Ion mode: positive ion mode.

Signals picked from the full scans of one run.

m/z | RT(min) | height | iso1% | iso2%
128.955 | 6.14 | 5.6e1 | - | -
114.969 | 6.14 | 1.0e1 | - | -
1048.068 | 6.15 | 1.0e1 | - | -
112.018 | 6.17 | 2.4e1 | - | -
779.277 | 6.17 | 1.6e1 | - | -
110.021 | 6.18 | 2.2e1 | - | -
139.994 | 6.18 | 1.4e1 | - | -
1123.268 | 6.20 | 1.0e1 | - | -
145.932 | 6.21 | 1.3e1 | - | -
558.158 | 6.22 | 2.0e1 | - | -
643.173 | 6.22 | 1.8e1 | - | -
154.995 | 6.24 | 1.3e1 | - | -
493.124 | 6.24 | 9.1e0 | - | -
143.960 | 6.25 | 1.2e1 | - | -
186.959 | 6.27 | 5.9e1 | - | -
316.161 | 6.27 | 2.8e1 | - | -
112.962 | 6.27 | 1.6e1 | - | -
114.971 | 6.27 | 1.1e1 | - | -
690.225 | 6.27 | 3.6e1 | - | -
331.079 | 6.29 | 2.2e1 | - | -
171.996 | 6.30 | 1.9e1 | - | -
179.147 | 6.31 | 5.8e1 | - | -
399.203 | 6.31 | 4.6e1 | - | -
806.326 | 6.31 | 2.8e1 | - | -
158.001 | 6.31 | 2.4e1 | - | -
433.143 | 6.31 | 2.1e1 | - | -
401.165 | 6.31 | 1.2e1 | - | -
186.964 | 6.32 | 3.8e1 | - | -
112.015 | 6.32 | 2.6e1 | - | -
683.360 | 6.32 | 2.3e1 | - | -
714.304 | 6.32 | 4.8e1 | - | -
715.282 | 6.33 | 2.2e1 | - | -
475.131 | 6.33 | 2.2e1 | - | -
169.977 | 6.34 | 1.7e1 | - | -
302.268 | 6.34 | 1.5e1 | - | -
156.965 | 6.34 | 1.0e1 | - | -
478.156 | 6.35 | 3.5e1 | - | -
111.988 | 6.37 | 2.3e1 | - | -
442.271 | 6.37 | 1.9e1 | - | -
100.510 | 6.37 | 1.7e1 | - | -
130.971 | 6.38 | 5.1e1 | - | -
479.143 | 6.38 | 1.1e1 | - | -
810.278 | 6.38 | 5.2e1 | - | -
1579.443 | 6.38 | 2.1e1 | - | -
778.236 | 6.39 | 6.0e1 | 68 | -
832.158 | 6.39 | 2.5e1 | - | -
825.297 | 6.39 | 2.0e1 | - | -
881.155 | 6.39 | 1.1e1 | - | -
556.156 | 6.40 | 4.9e1 | - | -
807.184 | 6.40 | 2.1e1 | - | -
1581.505 | 6.40 | 1.4e1 | - | -
417.078 | 6.41 | 2.1e1 | - | -
112.516 | 6.41 | 1.1e1 | - | -
749.243 | 6.42 | 1.8e1 | - | -
115.962 | 6.42 | 1.5e1 | - | -
141.963 | 6.43 | 3.7e1 | - | -
171.995 | 6.43 | 1.5e1 | - | -
315.237 | 6.43 | 1.3e1 | - | -
100.508 | 6.45 | 1.1e1 | - | -
729.214 | 6.47 | 4.1e1 | - | -
420.104 | 6.47 | 2.9e1 | - | -
405.119 | 6.47 | 2.1e1 | - | -
115.964 | 6.47 | 1.1e1 | - | -
114.966 | 6.47 | 8.1e0 | - | -
130.015 | 6.48 | 1.7e1 | - | -
159.967 | 6.49 | 1.6e1 | - | -
143.957 | 6.49 | 1.8e1 | - | -
112.018 | 6.51 | 3.1e1 | - | -
113.965 | 6.52 | 6.0e1 | - | -
158.006 | 6.53 | 2.3e1 | - | -
779.268 | 6.53 | 1.9e1 | - | -
102.019 | 6.54 | 1.4e1 | - | -
117.939 | 6.54 | 1.0e1 | - | -
154.992 | 6.56 | 1.5e1 | - | -
315.234 | 6.60 | 6.2e1 | - | -
113.967 | 6.60 | 5.9e1 | - | -
111.521 | 6.60 | 9.8e0 | - | -
549.315 | 6.61 | 6.2e1 | - | -
800.303 | 6.61 | 4.1e1 | - | -
241.893 | 6.61 | 1.1e1 | - | -
712.358 | 6.61 | 1.0e1 | - | -
111.984 | 6.62 | 2.1e1 | - | -
110.019 | 6.63 | 2.3e1 | - | -
169.979 | 6.63 | 1.8e1 | - | -
802.276 | 6.64 | 1.2e1 | - | -
159.970 | 6.66 | 1.8e1 | - | -
115.964 | 6.66 | 1.3e1 | - | -
258.889 | 6.69 | 1.0e1 | - | -
317.245 | 6.71 | 1.6e1 | - | -
154.990 | 6.71 | 1.2e1 | - | -
158.003 | 6.72 | 2.2e1 | - | -
111.519 | 6.72 | 1.2e1 | - | -
141.961 | 6.74 | 3.9e1 | - | -
143.957 | 6.74 | 9.6e0 | - | -
130.971 | 6.76 | 6.1e1 | - | -
115.968 | 6.76 | 1.3e1 | - | -
112.016 | 6.78 | 3.2e1 | - | -
285.176 | 6.78 | 2.6e1 | - | -
821.253 | 6.79 | 1.5e1 | - | -
149.956 | 6.81 | 8.6e0 | - | -
